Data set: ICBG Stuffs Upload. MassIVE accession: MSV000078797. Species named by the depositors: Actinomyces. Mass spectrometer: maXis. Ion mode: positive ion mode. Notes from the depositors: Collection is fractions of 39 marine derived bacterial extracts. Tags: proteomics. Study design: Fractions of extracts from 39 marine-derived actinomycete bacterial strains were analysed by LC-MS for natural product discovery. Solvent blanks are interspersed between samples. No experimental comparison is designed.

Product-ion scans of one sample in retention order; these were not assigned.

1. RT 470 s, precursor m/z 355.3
strong (>30%): 93.2 222.9 284.0 353.2 355.3
medium (5-30%): 189.7 218.9 240.9

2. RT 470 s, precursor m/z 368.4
strong (>30%): 368.4
medium (5-30%): 108.1 169.0 199.2 238.1 250.7 270.2 285.8 357.0 366.3 368.2 368.8

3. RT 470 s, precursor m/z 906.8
strong (>30%): 227.0 311.3 403.2 430.9 580.3
medium (5-30%): 159.0 229.0 287.0 294.9 347.3 353.2 371.2 509.4 529.5 714.8 892.9 903.1 903.6

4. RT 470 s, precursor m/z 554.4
strong (>30%): 554.4
medium (5-30%): 82.9 109.1 110.3 123.0 141.4 201.0 227.0 239.1 277.1 287.2 308.9 366.9 540.3 551.3 552.4 552.6 552.8

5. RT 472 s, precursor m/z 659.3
strong (>30%): 659.3
medium (5-30%): 68.4 134.0 230.9 263.1 307.2 371.2 377.2 383.1 409.9 411.3 481.3 495.3 512.9 555.4 575.5 622.4 657.5

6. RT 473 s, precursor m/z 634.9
strong (>30%): 227.0 337.0 393.1 525.2 581.2 582.2
medium (5-30%): 141.1 147.1 147.1 159.0 175.0 175.0 189.2 245.1 295.1 338.0 394.1 469.1

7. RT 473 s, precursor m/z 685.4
strong (>30%): 126.3 571.4 685.4
medium (5-30%): 121.9 145.0 165.1 184.9 188.3 214.1 227.0 230.9 239.1 284.9 317.2 390.8 421.7 434.1 639.4

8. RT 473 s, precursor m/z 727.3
strong (>30%): 659.3
medium (5-30%): 403.1 569.5 660.3 660.4 661.3 685.4 685.4 702.2 727.5
weak (<5%): 135.0 298.9 391.2 392.8 541.3 565.5 641.6 686.5

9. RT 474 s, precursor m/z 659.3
strong (>30%): 659.3
weak (<5%): 162.9 237.1 239.0 266.1 361.2 391.2 469.1 492.8 498.9 557.8 585.2 599.0 606.0 627.9 637.3 656.4 657.5

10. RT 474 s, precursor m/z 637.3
strong (>30%): 147.1 337.0 393.1 525.2 581.2 582.2
medium (5-30%): 115.1 159.0 175.0 226.9 227.0 239.0 296.1 338.0 394.1 469.1 526.2 637.3

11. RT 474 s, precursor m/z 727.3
strong (>30%): 659.3 660.3
medium (5-30%): 121.0 133.0 161.1 216.9 322.9 391.2 516.3 531.0 555.1 644.8 661.3 661.4 685.4 686.4 686.5 724.6

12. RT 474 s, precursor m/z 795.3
strong (>30%): 659.3 660.3 727.3 795.5
medium (5-30%): 130.3 134.1 157.1 184.9 319.4 463.3 502.9 637.3 640.7 661.3 727.3 751.2 769.5 793.5

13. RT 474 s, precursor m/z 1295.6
strong (>30%): 659.3 660.3
medium (5-30%): 124.5 208.1 333.5 349.2 357.2 388.9 430.9 444.8 465.3 596.3 638.3 661.3 661.4 662.3 947.5 1105.1

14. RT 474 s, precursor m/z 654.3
strong (>30%): 337.0 393.1 525.2 581.2 583.2 637.3 638.3
medium (5-30%): 136.4 147.1 227.0 229.1 337.2 338.0 393.1 450.8 537.8 582.2 651.5

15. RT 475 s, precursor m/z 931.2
strong (>30%): 53.4 159.0 226.9 252.9 659.3 660.3
medium (5-30%): 216.9 244.9 293.2 295.2 299.2 306.5 306.9 313.1 425.1 659.2 744.3 843.1

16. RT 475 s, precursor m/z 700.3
strong (>30%): 659.3 660.3
medium (5-30%): 159.0 214.1 227.0 659.4 661.3 677.3
weak (<5%): 135.0 216.0 238.1 249.1 294.9 312.1 359.3 391.2 662.3 665.5

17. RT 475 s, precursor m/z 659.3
strong (>30%): 659.3
medium (5-30%): 83.3 99.6 108.3 137.1 159.0 204.1 227.0 302.7 391.2 439.2 601.7 637.1 639.8 643.4 657.6 657.6 659.5

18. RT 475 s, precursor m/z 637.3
strong (>30%): 159.0 227.0 337.0 393.1 525.2 581.2 637.4
medium (5-30%): 61.0 97.3 123.1 147.1 165.0 239.0 526.2 561.7 582.2 582.3 635.5

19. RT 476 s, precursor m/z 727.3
strong (>30%): 159.0 273.2 311.2 362.9 387.2 477.3 511.4 567.3 582.5 659.3 660.3 682.4 685.4 686.5 691.9 706.5 726.9 727.5

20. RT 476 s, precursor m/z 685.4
strong (>30%): 683.4 685.4
medium (5-30%): 76.6 99.4 142.9 162.9 177.0 193.1 372.2 373.2 407.2 516.9 551.4 601.4 655.9 665.6 682.5 683.6

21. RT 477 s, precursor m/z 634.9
strong (>30%): 159.0 227.0 305.2
medium (5-30%): 135.1 186.6 192.1 217.0 228.9 305.1 305.3 361.2 393.1 453.2 456.2 571.4 581.3 598.9 602.4

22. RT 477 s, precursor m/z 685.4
strong (>30%): 685.4
medium (5-30%): 123.1 226.9 244.9 248.1 283.3 353.3 358.1 375.3 392.9 417.9 444.3 604.9 666.7 675.9 681.9 683.6 683.9

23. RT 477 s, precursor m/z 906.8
strong (>30%): 227.0 362.9
medium (5-30%): 81.4 159.0 162.9 176.1 178.1 247.1 252.9 293.6 363.0 455.8 528.9 557.8 566.4 669.6 695.4 716.3

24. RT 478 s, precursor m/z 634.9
strong (>30%): 91.0 159.0 227.0
medium (5-30%): 147.2 149.1 173.1 177.1 187.1 209.1 221.1 305.2 329.2 380.7 405.3 507.1 570.4 611.1 632.5

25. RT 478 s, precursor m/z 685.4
strong (>30%): 685.4
medium (5-30%): 108.0 135.0 140.1 233.1 357.2 359.2 455.8 461.3 467.9 482.8 530.3 620.4 629.5 660.8 683.4 683.5 683.6

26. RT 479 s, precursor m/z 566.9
strong (>30%): 159.0 227.0
medium (5-30%): 82.0 91.0 112.7 162.9 163.1 192.1 226.9 233.2 263.3 270.6 293.0 329.2 362.9 382.6 487.4 565.4

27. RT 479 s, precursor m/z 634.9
strong (>30%): 226.9
medium (5-30%): 101.4 156.0 159.0 187.1 227.0 236.9 246.4 281.1 302.9 397.2 448.3 573.4 576.4 603.7 605.4 631.5 632.5

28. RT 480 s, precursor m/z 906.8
strong (>30%): 226.9
medium (5-30%): 49.5 66.7 149.0 151.4 159.0 160.0 242.8 294.9 361.3 362.9 391.7 420.3 443.2 498.9 524.4 585.2 842.3

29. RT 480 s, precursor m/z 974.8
strong (>30%): 227.0 362.9 430.9
medium (5-30%): 91.0 159.0 169.0 294.9 309.2 313.2 363.9 431.9 541.2 616.6 686.2 749.8 758.4 804.5 836.4

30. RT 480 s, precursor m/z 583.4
strong (>30%): 119.1 133.0 159.0 160.0 227.0 232.1 240.9 330.9 492.2 576.8 583.4
medium (5-30%): 108.0 255.2 262.9 271.2 344.9 382.8 447.3

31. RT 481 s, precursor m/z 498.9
strong (>30%): 159.0 226.9
medium (5-30%): 91.0 121.0 133.1 149.1 162.9 163.9 196.1 199.1 216.1 298.9 337.2 344.8 363.2 369.2 457.3 496.3

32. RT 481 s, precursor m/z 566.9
strong (>30%): 159.0 227.0 439.3 464.3
medium (5-30%): 61.4 98.7 135.0 197.1 228.0 229.0 229.1 291.1 329.2 340.9 383.9 532.4 532.8 563.4

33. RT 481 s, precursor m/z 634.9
strong (>30%): 159.0 227.0
medium (5-30%): 53.6 61.9 68.5 91.0 102.2 123.1 149.8 159.0 177.0 184.1 228.0 310.3 398.9 546.7 615.4 634.8

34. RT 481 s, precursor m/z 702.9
strong (>30%): 227.0
medium (5-30%): 114.8 159.0 294.9 362.9 418.3 429.3 452.8 453.3 575.4 602.9 660.3 661.3 670.5 671.5 699.6 702.5 702.8

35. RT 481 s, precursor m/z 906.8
strong (>30%): 135.0 159.0 227.0 294.9 362.9 363.9
medium (5-30%): 133.1 153.7 227.9 242.9 263.1 299.0 352.8 430.9 539.4 728.8 841.5 903.6

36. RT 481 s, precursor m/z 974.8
strong (>30%): 159.0 226.9 362.9 430.9 498.9
medium (5-30%): 101.0 242.9 294.9 301.2 343.1 351.2 362.9 456.8 502.9 517.3 537.4 566.9 634.9

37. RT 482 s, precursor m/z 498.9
strong (>30%): 159.0 178.2 184.9 221.1 226.9 263.0 457.3 496.3
medium (5-30%): 91.0 93.0 109.1 158.8 253.1 323.2 419.3 420.4 436.3 497.3

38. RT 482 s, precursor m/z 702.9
strong (>30%): 159.0 227.0
medium (5-30%): 93.1 142.3 205.2 227.9 229.0 362.9 372.3 417.3 532.4 569.4 603.4 658.5 698.7 699.7 700.5 700.6

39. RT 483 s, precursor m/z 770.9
strong (>30%): 159.0 226.9
medium (5-30%): 91.0 182.2 227.9 234.9 250.2 269.0 295.0 297.9 349.3 362.9 363.0 545.8 735.5 745.2 753.6 770.9

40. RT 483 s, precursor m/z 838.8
strong (>30%): 159.0 227.0 362.9
medium (5-30%): 75.7 131.1 143.9 170.1 227.0 291.2 294.9 295.0 388.9 394.2 430.9 430.9 487.4 498.9 825.7

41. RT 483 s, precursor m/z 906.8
strong (>30%): 155.1 159.0 226.9 362.9 430.9
medium (5-30%): 123.1 214.5 228.9 261.0 361.3 363.0 413.7 437.2 480.9 521.3 597.4 638.8 702.4

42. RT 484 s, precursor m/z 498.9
strong (>30%): 102.9 115.9 158.7 159.0 161.0 162.9 172.2 235.1 241.1 275.1 277.2 368.9
medium (5-30%): 135.0 227.0 305.2 324.9 496.3 497.3

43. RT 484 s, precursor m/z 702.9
strong (>30%): 159.0 226.9
medium (5-30%): 161.2 228.0 239.2 279.2 344.2 357.2 362.9 419.2 463.3 487.4 672.4 682.8 699.6 699.9 700.5 701.2

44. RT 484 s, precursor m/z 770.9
strong (>30%): 159.0 227.0
medium (5-30%): 119.3 131.9 199.8 205.1 228.0 265.0 278.1 317.2 362.9 434.9 465.2 587.4 632.8 747.2 749.0 767.6

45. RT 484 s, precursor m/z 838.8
strong (>30%): 226.9 362.9 430.9
medium (5-30%): 107.0 129.0 142.3 159.0 195.1 255.3 287.0 294.9 330.2 392.8 483.4 531.0 561.4 791.0 814.2

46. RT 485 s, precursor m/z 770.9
strong (>30%): 159.0 227.0
medium (5-30%): 177.1 217.1 222.5 254.5 275.2 352.9 371.1 407.3 438.8 531.5 553.8 605.5 744.4 749.5 770.6 770.7

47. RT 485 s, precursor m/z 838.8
strong (>30%): 159.0 226.9
medium (5-30%): 139.6 228.0 287.0 294.9 296.9 317.5 345.2 362.9 430.9 431.0 473.4 594.8 795.1 836.5 838.5 838.7

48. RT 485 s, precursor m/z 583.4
strong (>30%): 159.0 583.4
medium (5-30%): 240.9 246.9 268.1 305.2 335.2 375.2 407.8 417.3 443.3 491.2 548.9 561.3 565.3 580.4 581.3 581.5

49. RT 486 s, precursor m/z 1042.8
strong (>30%): 159.0 188.0 226.9 227.0 254.9 375.2 454.2 498.9 546.4 930.5
medium (5-30%): 237.1 430.9 535.2 585.6 634.9 645.9 717.7 921.7

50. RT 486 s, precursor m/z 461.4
strong (>30%): 92.2 193.1 233.2 241.0 242.9 277.2 312.0 317.2 377.3 404.3 424.2 430.3 443.3 458.4 459.4 459.4 461.3 461.3

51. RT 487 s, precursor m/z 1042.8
strong (>30%): 227.0 362.9 430.9
medium (5-30%): 159.0 174.9 176.5 228.0 294.9 340.5 391.3 397.2 498.9 541.3 556.8 577.8 795.2 835.1 891.7

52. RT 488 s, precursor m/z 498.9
strong (>30%): 63.7 156.9 159.0 159.1 181.1 184.9 227.0 230.9 231.9 239.9 248.9 260.1 282.8 299.0 317.1 388.0 463.8 496.3

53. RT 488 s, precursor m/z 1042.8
strong (>30%): 226.9 430.9 498.9 514.1 672.8
medium (5-30%): 184.9 197.1 213.2 318.2 439.1 532.8 564.2 619.8 728.8 773.7 792.8 806.7 835.6

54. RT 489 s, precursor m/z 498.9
strong (>30%): 74.5 96.4 138.7 159.0 163.9 177.1 204.6 226.0 226.9 251.5 263.1 287.1 299.9 309.2 382.5 441.4 495.3 496.3

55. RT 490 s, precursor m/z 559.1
strong (>30%): 240.9 557.5 559.1
medium (5-30%): 123.0 163.0 193.1 227.0 254.9 262.2 262.9 336.2 347.2 348.2 387.3 400.9 516.3 557.5 559.3

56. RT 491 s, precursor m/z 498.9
strong (>30%): 87.4 91.0 124.0 159.0 191.6 209.1 227.0 227.1 289.3 431.2 483.4 496.3
medium (5-30%): 50.9 66.8 97.1 160.7 446.2 497.3

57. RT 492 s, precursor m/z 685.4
strong (>30%): 685.4
medium (5-30%): 68.2 146.7 149.0 159.0 181.2 184.9 325.1 392.8 421.3 499.8 648.4 654.7 682.7 683.4 683.8 685.6 685.6

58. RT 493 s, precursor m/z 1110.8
strong (>30%): 227.0 430.9
medium (5-30%): 51.3 159.0 161.0 208.1 229.0 277.1 294.9 362.9 430.9 447.3 535.2 566.9 785.7 833.9 882.2 883.8

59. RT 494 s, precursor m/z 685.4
strong (>30%): 685.4
medium (5-30%): 135.0 227.0 230.4 230.9 283.3 284.3 297.3 329.2 444.8 644.5 646.8 656.0 661.6 680.1 682.8 683.6 685.5

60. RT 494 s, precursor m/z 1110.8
strong (>30%): 159.0 226.9 362.9 430.9 634.9
medium (5-30%): 55.6 137.0 230.0 294.9 431.0 441.3 454.1 566.9 660.8 662.9 691.7 773.6 934.0

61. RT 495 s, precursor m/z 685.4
strong (>30%): 159.0 685.4
medium (5-30%): 129.0 213.1 230.9 298.9 303.2 313.2 362.9 446.9 547.4 559.3 619.4 679.4 683.6 685.5 685.5 685.6

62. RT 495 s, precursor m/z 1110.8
strong (>30%): 159.0 227.0 362.9 430.9
medium (5-30%): 117.0 159.8 294.9 329.2 363.9 372.2 377.0 428.9 434.9 445.3 565.4 743.4 862.7 1107.6

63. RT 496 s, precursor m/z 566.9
strong (>30%): 159.0 227.0
medium (5-30%): 66.1 109.1 112.9 116.8 133.0 223.5 227.0 230.9 264.2 310.3 322.9 407.9 409.8 536.3 563.4 564.4

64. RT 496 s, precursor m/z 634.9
strong (>30%): 159.0 226.9
medium (5-30%): 62.5 79.3 91.8 95.8 96.3 109.8 110.7 152.6 237.1 273.2 561.5 601.5 628.0 631.8 634.5 634.9

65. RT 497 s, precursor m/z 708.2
strong (>30%): 159.0 226.9 301.2 301.2 380.0 660.4 685.1 692.1 706.1 708.5
medium (5-30%): 48.8 357.9 397.8 433.2 590.4 625.8 705.5 705.9

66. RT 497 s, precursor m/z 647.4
strong (>30%): 109.6 153.2 159.0 174.9 179.2 227.0 230.9 237.1 243.9 301.2 342.3 347.2 439.3 445.3 467.4 505.3 624.1 628.8

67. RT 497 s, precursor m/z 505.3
strong (>30%): 102.1 125.1 189.5 202.0 235.1 279.1 301.2 353.2 362.9 371.2 372.2 375.3 447.3 470.3 502.6 503.3 505.3 505.4

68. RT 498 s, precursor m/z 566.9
strong (>30%): 159.0 227.0 563.4 564.4 566.7
medium (5-30%): 71.7 139.1 148.0 184.9 203.1 226.8 295.1 363.3 443.4 542.7 545.9 547.3 565.4

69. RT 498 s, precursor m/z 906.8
strong (>30%): 74.2 227.0 266.1 294.9 362.9 386.2 430.9 531.1 904.7
medium (5-30%): 178.1 227.2 301.2 366.2 487.4 609.4 695.6 842.3 903.1

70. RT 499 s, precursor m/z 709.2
strong (>30%): 139.0 301.2 362.3 449.5 707.2 709.2
medium (5-30%): 151.0 154.3 159.0 207.1 214.1 391.2 470.4 543.5 594.5 707.6 709.3 709.5

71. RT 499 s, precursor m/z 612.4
strong (>30%): 130.3 181.1 215.1 227.1 228.0 231.8 345.1 403.3 435.2 445.4 452.3 483.4 487.4 527.5 554.4 609.3 610.1 612.4

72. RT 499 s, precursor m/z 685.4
strong (>30%): 685.4
medium (5-30%): 685.6
weak (<5%): 111.0 171.1 277.2 285.0 365.2 431.2 471.4 611.1 611.4 683.1 683.4 683.5 683.6 683.8 685.4 685.6

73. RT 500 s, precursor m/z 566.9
strong (>30%): 159.0 227.0 563.4 565.4
medium (5-30%): 121.1 123.5 147.9 209.1 246.2 280.2 301.2 310.3 329.2 362.3 363.3 375.2 389.3 393.2

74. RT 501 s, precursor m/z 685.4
strong (>30%): 685.4
medium (5-30%): 47.2 135.0 149.1 158.5 226.9 253.1 313.2 320.3 331.2 392.2 531.1 550.1 617.0 649.2 683.4 683.6 685.6
